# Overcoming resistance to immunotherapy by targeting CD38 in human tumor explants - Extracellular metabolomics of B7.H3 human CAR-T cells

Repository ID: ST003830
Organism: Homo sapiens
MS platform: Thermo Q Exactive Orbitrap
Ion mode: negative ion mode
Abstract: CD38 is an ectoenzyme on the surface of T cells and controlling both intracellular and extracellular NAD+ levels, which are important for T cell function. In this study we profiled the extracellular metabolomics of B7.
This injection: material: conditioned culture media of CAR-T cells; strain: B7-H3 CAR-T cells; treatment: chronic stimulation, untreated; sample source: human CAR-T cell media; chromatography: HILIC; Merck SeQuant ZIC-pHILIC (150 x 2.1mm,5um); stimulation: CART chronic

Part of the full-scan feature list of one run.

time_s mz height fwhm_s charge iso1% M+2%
646 572.789 4.3e5 8 - - -
646 260.088 3.7e5 12 - - -
646 122.966 3.5e5 9 - - -
646 80.964 3.1e5 16 - - -
646 152.035 2.9e5 24 - - -
646 386.835 2.7e5 8 - - -
646 410.094 2.7e5 9 - - -
646 716.763 2.6e5 12 - - -
647 343.102 2.4e6 10 1 15 -
647 394.846 1.1e6 10 - - -
647 397.889 1.1e6 13 - - -
647 539.055 8.7e5 9 - - -
647 428.856 7.8e5 13 - - -
647 474.812 7.8e5 9 - - -
647 134.943 7.7e5 12 - - -
647 652.756 6.9e5 12 - - -
647 175.946 6.8e5 12 - - -
647 110.024 6.7e5 69 - - -
647 176.946 6.0e5 12 - - -
647 458.852 5.7e5 14 - - -
647 276.885 4.6e5 8 - - -
647 256.910 4.5e5 9 - - -
647 637.034 3.9e5 8 - - -
647 296.894 3.7e5 13 - - -
647 238.899 3.6e5 7 - - -
647 195.017 3.6e5 12 - - -
647 280.909 3.5e5 14 - - -
647 237.902 3.0e5 9 - - -
647 518.818 2.7e5 7 - - -
648 314.880 1.5e6 12 - - -
648 356.999 1.1e6 14 - - -
648 103.003 1.0e6 12 - - -
648 172.025 8.2e5 10 - - -
648 234.913 6.2e5 27 - - -
648 554.779 4.5e5 10 - - -
648 136.949 4.4e5 29 - - -
648 181.071 4.3e5 22 - - -
648 298.857 4.2e5 12 - - -
648 228.027 3.8e5 17 - - -
648 308.057 3.8e5 15 - - -
648 117.036 3.6e5 23 - - -
648 432.856 3.0e5 15 - - -
649 311.037 1.5e6 12 - - -
649 131.046 6.6e5 27 - - -
649 252.924 5.2e5 30 - - -
649 371.025 5.1e5 16 - - -
650 333.059 1.2e6 12 1 15 -
650 127.003 7.9e5 32 - - -
650 534.803 5.1e5 21 - - -
650 96.959 4.2e5 13 - - -
650 205.035 2.9e5 12 - - -
652 175.025 9.3e5 20 - - -
652 376.020 9.0e5 10 - - -
652 118.951 8.7e5 16 - - -
652 337.088 7.0e5 22 - - -
652 230.991 5.3e5 10 - - -
652 142.014 4.6e5 19 - - -
652 206.030 4.6e5 13 - - -
652 136.962 4.1e5 28 - - -
652 518.844 3.0e5 8 - - -
653 281.970 5.3e5 9 - - -
653 236.041 4.6e5 10 - - -
653 189.004 3.7e5 13 - - -
654 274.025 1.6e6 7 - - -
654 124.040 1.3e6 357 - - -
654 318.015 1.3e6 8 - - -
654 216.051 7.6e5 13 - - -
654 179.047 7.0e5 6 - - -
654 179.062 4.8e5 9 - - -
654 393.963 3.4e5 7 - - -
654 168.990 3.3e5 9 - - -
654 428.028 2.8e5 8 - - -
655 351.037 2.9e6 8 1 13 -
655 395.027 2.7e6 9 1 15 -
655 282.966 2.3e6 10 - - -
655 349.021 1.9e6 9 - - -
655 238.976 1.6e6 9 - - -
655 332.030 9.8e5 8 - - -
655 215.032 7.8e5 13 - - -
655 305.032 7.5e5 8 - - -
655 394.031 6.2e5 10 - - -
655 221.060 6.2e5 10 - - -
655 441.068 6.0e5 10 - - -
655 291.083 5.9e5 14 - - -
655 237.980 5.0e5 8 - - -
655 157.123 3.7e5 424 - - -
655 380.943 3.4e5 9 - - -
655 247.026 3.3e5 8 - - -
655 159.010 3.3e5 8 - - -
655 80.965 2.7e5 39 - - -
656 345.057 1.8e6 10 1 18 -
656 279.071 1.6e6 13 1 12 -
656 321.063 1.6e6 9 - - -
656 273.072 1.4e6 10 - - -
656 363.068 1.3e6 15 1 19 -
656 461.043 1.2e6 9 - - -
656 363.001 1.1e6 8 - - -
656 141.019 1.0e6 18 - - -
656 299.014 1.0e6 10 - - -
656 429.024 9.7e5 8 - - -
